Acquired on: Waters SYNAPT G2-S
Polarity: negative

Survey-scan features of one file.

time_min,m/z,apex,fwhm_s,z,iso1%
1.62,171.919,2.0e2,151,-,-
1.62,281.069,2.0e2,61,-,-
1.62,199.022,1.7e2,18,-,-
1.62,333.081,1.4e2,18,-,-
1.62,557.123,1.3e2,18,-,-
1.67,155.893,3.9e2,131,-,-
1.67,354.085,2.3e2,64,-,-
1.67,323.003,1.8e2,82,-,-
1.67,950.313,1.7e2,24,-,-
1.67,185.012,1.5e2,26,-,-
1.67,468.981,1.4e2,38,-,-
1.72,103.937,2.6e2,102,-,-
1.72,492.167,2.6e2,47,-,-
1.72,152.920,2.3e2,61,-,-
1.72,297.058,2.0e2,18,-,-
1.72,209.006,1.8e2,41,-,-
1.72,314.052,1.6e2,58,-,-
1.72,459.150,1.5e2,21,-,-
1.72,269.073,1.4e2,26,-,-
1.72,260.939,1.2e2,29,-,-
1.77,154.004,2.6e2,122,-,-
1.77,151.977,2.3e2,116,-,-
1.77,248.814,2.2e2,67,-,-
1.77,162.832,2.2e2,105,-,-
1.77,441.086,2.0e2,21,-,-
1.77,382.996,1.9e2,29,-,-
1.77,367.076,1.5e2,35,-,-
1.77,143.935,1.5e2,35,-,-
1.77,201.955,1.1e2,21,-,-
1.82,119.931,3.6e2,145,-,-
1.82,491.157,3.4e2,52,-,-
1.82,349.108,3.2e2,24,-,-
1.82,342.071,2.3e2,50,-,-
1.82,505.146,1.8e2,26,-,-
1.82,505.165,1.6e2,21,-,-
1.82,304.964,1.5e2,18,-,-
1.87,391.104,2.6e2,308,-,-
1.87,153.915,2.1e2,76,-,-
1.87,279.022,2.0e2,23,-,-
1.87,164.958,1.9e2,72,-,-
1.87,287.041,1.8e2,29,-,-
1.87,514.130,1.8e2,134,-,-
1.87,114.945,1.7e2,23,-,-
1.87,471.156,1.6e2,29,-,-
1.87,178.935,1.3e2,38,-,-
1.92,171.882,5.9e2,177,-,-
1.92,116.877,4.0e2,38,-,-
1.92,327.003,3.1e2,58,-,-
1.92,245.891,2.5e2,99,-,-
1.92,269.037,2.1e2,29,-,-
1.92,454.972,2.0e2,35,-,-
1.92,451.043,1.8e2,58,-,-
1.92,186.044,1.8e2,49,-,-
1.92,225.065,1.7e2,70,-,-
1.92,441.134,1.7e2,35,-,-
1.92,280.861,1.6e2,35,-,-
1.92,96.933,1.5e2,44,-,-
1.92,239.001,1.5e2,32,-,-
1.92,237.024,1.5e2,20,-,-
2.00,212.898,2.6e2,279,-,-
2.00,421.067,2.6e2,35,-,-
2.00,153.956,2.3e2,90,-,-
2.00,229.866,2.1e2,105,-,-
2.00,123.993,2.0e2,29,-,-
2.00,351.051,2.0e2,53,-,-
2.00,353.005,1.7e2,17,-,-
2.00,250.964,1.5e2,41,-,-
2.00,1018.279,1.4e2,23,-,-
2.00,208.969,1.2e2,23,-,-
2.05,806.106,2.0e2,70,-,-
2.05,146.929,1.6e2,38,-,-
2.05,205.931,1.5e2,17,-,-
2.05,311.031,1.4e2,24,-,-
2.05,579.022,1.3e2,29,-,-
2.05,411.229,1.2e2,46,-,-
2.10,313.057,3.6e2,29,-,-
2.10,136.811,2.9e2,218,-,-
2.10,353.010,2.0e2,70,-,-
2.10,198.950,2.0e2,58,-,-
2.10,491.179,2.0e2,44,-,-
2.10,285.135,2.0e2,23,-,-
2.10,341.012,1.4e2,26,-,-
2.10,113.884,1.4e2,41,-,-
2.10,160.914,1.4e2,32,-,-
2.10,377.018,1.4e2,23,-,-
2.15,737.205,3.9e2,253,-,-
2.15,962.285,3.3e2,157,1,73
2.15,379.073,1.9e2,35,-,-
2.15,194.977,1.6e2,32,-,-
2.15,441.037,1.6e2,41,-,-
2.15,208.906,1.5e2,32,-,-
2.15,193.017,1.4e2,20,-,-
2.15,207.947,1.4e2,41,-,-
2.15,274.878,1.4e2,46,-,-
2.20,279.128,5.3e2,12,-,-
2.20,741.215,3.1e2,50,-,-
2.20,385.055,2.2e2,18,-,-
2.20,199.939,2.2e2,43,-,-
2.20,222.945,2.0e2,32,-,-
2.20,282.145,1.7e2,23,-,-
